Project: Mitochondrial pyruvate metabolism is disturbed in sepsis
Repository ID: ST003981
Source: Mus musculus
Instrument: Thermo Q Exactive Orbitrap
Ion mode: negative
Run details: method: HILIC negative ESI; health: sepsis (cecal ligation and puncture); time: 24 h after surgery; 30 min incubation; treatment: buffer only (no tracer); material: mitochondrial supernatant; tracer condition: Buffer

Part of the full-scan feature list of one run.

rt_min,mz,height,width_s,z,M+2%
25.46,240.153,4.1e5,7,-,-
25.47,371.253,1.4e6,20,-,-
25.47,272.149,6.8e5,17,-,-
25.47,258.189,5.5e5,16,-,-
25.47,580.469,5.3e5,14,-,-
25.47,399.285,3.2e5,27,-,-
25.48,171.150,1.8e6,17,-,-
25.48,159.894,4.3e5,108,-,-
25.49,325.211,1.2e6,37,-,-
25.50,198.150,2.9e6,26,1,-
25.50,525.390,2.0e6,9,1,-
25.50,343.230,1.7e6,58,-,-
25.50,523.375,1.3e6,14,-,-
25.50,172.958,5.2e5,55,-,-
25.50,372.257,3.3e5,17,-,-
25.51,283.238,2.2e6,45,-,-
25.51,511.375,1.3e6,18,-,-
25.51,344.261,1.0e6,23,-,-
25.51,139.076,1.0e6,43,-,-
25.51,293.162,3.6e5,19,-,-
25.51,291.170,3.5e5,16,-,-
25.51,209.154,3.1e5,12,-,-
25.52,320.198,1.0e6,23,-,-
25.52,284.131,8.3e5,16,-,-
25.52,234.121,3.2e5,16,-,-
25.52,319.214,3.1e5,12,-,-
25.53,343.258,5.0e6,38,-,-
25.53,350.231,9.7e5,12,-,-
25.53,260.164,5.8e5,18,-,-
25.53,371.290,3.8e5,62,-,-
25.54,342.190,8.2e5,45,-,-
25.54,213.149,7.9e5,21,-,-
25.55,386.253,4.4e5,35,-,-
25.55,206.154,3.0e5,11,-,-
25.55,126.092,3.0e5,13,-,-
25.56,338.287,5.0e5,39,-,-
25.56,512.378,4.0e5,18,-,-
25.57,344.242,1.1e7,23,1,-
25.57,284.222,1.1e7,24,1,-
25.58,142.124,5.8e6,26,1,-
